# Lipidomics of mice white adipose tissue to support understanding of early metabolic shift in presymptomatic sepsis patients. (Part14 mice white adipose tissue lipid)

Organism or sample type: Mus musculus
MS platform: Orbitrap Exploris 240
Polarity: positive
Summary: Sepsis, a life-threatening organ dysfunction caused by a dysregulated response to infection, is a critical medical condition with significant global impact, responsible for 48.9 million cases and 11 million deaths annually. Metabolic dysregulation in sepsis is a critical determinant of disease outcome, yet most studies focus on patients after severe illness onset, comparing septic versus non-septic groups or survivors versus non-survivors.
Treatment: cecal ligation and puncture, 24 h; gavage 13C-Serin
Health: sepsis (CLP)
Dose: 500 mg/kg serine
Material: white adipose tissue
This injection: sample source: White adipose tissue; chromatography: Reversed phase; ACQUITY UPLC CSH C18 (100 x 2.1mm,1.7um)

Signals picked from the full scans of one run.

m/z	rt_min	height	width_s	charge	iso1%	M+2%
661.482	10.80	2.6e6	18	1	46	13
822.637	10.84	1.1e6	13	1	57	-
640.530	10.85	1.4e6	19	1	48	12
554.479	10.85	7.2e5	14	-	-	-
662.572	10.86	1.2e6	11	1	40	-
582.546	10.86	7.2e5	11	1	44	-
799.604	10.87	2.0e6	11	-	-	-
639.496	10.89	4.1e6	9	1	39	11
655.470	10.89	2.1e6	9	1	48	-
834.220	10.89	1.6e6	10	1	83	68
479.446	10.89	1.1e6	9	1	32	-
836.617	10.91	2.9e6	12	1	55	-
798.600	10.93	3.8e6	11	-	-	-
680.525	10.93	1.0e6	19	1	51	-
801.652	10.94	1.7e6	10	1	56	-
794.607	10.94	1.1e6	11	1	61	-
451.451	10.95	8.3e5	9	1	37	-
829.680	10.95	8.3e5	11	1	60	-
621.486	10.97	8.0e5	9	1	44	-
616.530	10.98	1.8e6	9	1	41	9
465.430	11.00	1.8e6	23	-	-	-
599.504	11.00	1.2e6	10	1	48	-
770.568	11.00	8.5e5	16	1	54	-
647.465	11.01	2.5e6	9	1	43	12
403.284	11.01	1.0e6	9	1	25	-
774.544	11.01	8.1e5	11	1	55	-
670.540	11.03	8.0e5	11	1	43	-
427.284	11.03	7.0e5	10	1	28	-
644.518	11.04	9.7e5	10	-	-	-
618.510	11.06	1.3e6	26	1	38	-
467.446	11.09	1.7e6	11	1	33	-
747.609	11.10	4.8e6	22	-	-	-
758.569	11.12	1.6e6	3	1	54	-
810.601	11.12	1.2e6	3	1	46	-
782.569	11.12	1.1e6	3	1	48	-
640.555	11.12	1.0e6	11	1	45	-
734.568	11.12	9.0e5	3	-	-	-
784.582	11.12	8.2e5	3	-	-	-
748.612	11.15	1.2e6	22	1	19	-
1044.204	11.15	1.1e6	28	1	99	-
489.429	11.15	9.7e5	11	-	-	-
800.616	11.16	2.0e6	24	-	-	-
523.472	11.16	1.4e6	11	1	36	7
838.631	11.16	1.3e6	38	-	-	-
652.551	11.17	1.1e6	14	1	40	-
568.530	11.17	7.4e5	10	1	40	-
624.520	11.18	3.7e6	14	1	44	12
629.476	11.18	1.3e6	13	-	-	-
559.433	11.18	1.1e6	11	-	-	-
674.536	11.18	9.8e5	11	1	52	-
645.450	11.18	7.5e5	12	-	-	-
680.583	11.19	1.1e6	14	1	47	-
801.617	11.19	1.1e6	19	-	-	-
596.561	11.19	9.8e5	11	1	41	9
540.499	11.19	9.5e5	11	1	37	-
545.454	11.19	8.2e5	9	1	37	-
1046.203	11.20	1.1e6	27	-	-	-
702.542	11.22	2.1e6	13	1	46	-
824.616	11.25	2.1e6	13	1	54	-
653.442	11.27	1.1e6	14	1	28	-
659.544	11.28	2.1e6	13	-	-	-
652.442	11.30	3.3e6	13	-	-	-
672.557	11.30	2.0e6	13	1	41	12
403.284	11.30	2.0e6	11	-	-	-
559.470	11.31	8.4e5	10	1	39	-
658.541	11.32	4.9e6	13	-	-	-
554.514	11.34	7.5e5	10	-	-	-
676.526	11.36	1.9e6	11	1	46	12
590.515	11.36	1.5e6	10	1	47	11
361.274	11.36	1.2e6	10	1	23	-
564.535	11.36	8.6e5	10	1	38	-
582.546	11.36	7.8e5	13	-	-	-
580.494	11.37	1.7e6	13	1	43	-
401.269	11.38	8.8e5	10	1	30	-
834.220	11.40	6.4e6	11	1	75	64
585.449	11.40	8.9e5	20	1	40	-
827.664	11.41	2.0e6	13	1	57	-
556.494	11.43	1.3e6	25	1	34	8
561.449	11.47	1.4e6	15	-	-	-
796.622	11.51	1.6e6	16	-	-	-
651.539	11.51	7.6e5	32	-	-	-
754.575	11.52	3.1e6	13	1	54	15
744.553	11.55	2.9e6	11	1	55	17
540.535	11.55	9.8e5	10	1	36	10
797.625	11.55	8.5e5	15	1	26	-
495.477	11.56	2.3e6	11	1	35	8
650.536	11.56	1.7e6	33	-	-	-
512.504	11.56	9.6e5	9	-	-	-
517.459	11.56	8.6e5	11	1	34	-
554.551	11.56	8.0e5	11	1	39	-
568.566	11.57	1.2e6	10	-	-	-
697.537	11.57	7.5e5	11	1	46	-
587.465	11.57	7.5e5	11	1	36	-
692.583	11.58	2.1e6	20	1	48	-
748.646	11.60	1.3e6	18	1	48	-
582.510	11.60	1.2e6	13	1	39	-
616.530	11.63	7.6e5	32	1	42	-
606.509	11.65	3.0e6	29	1	42	-
611.466	11.65	1.4e6	23	1	41	-
762.600	11.65	9.8e5	14	1	42	9
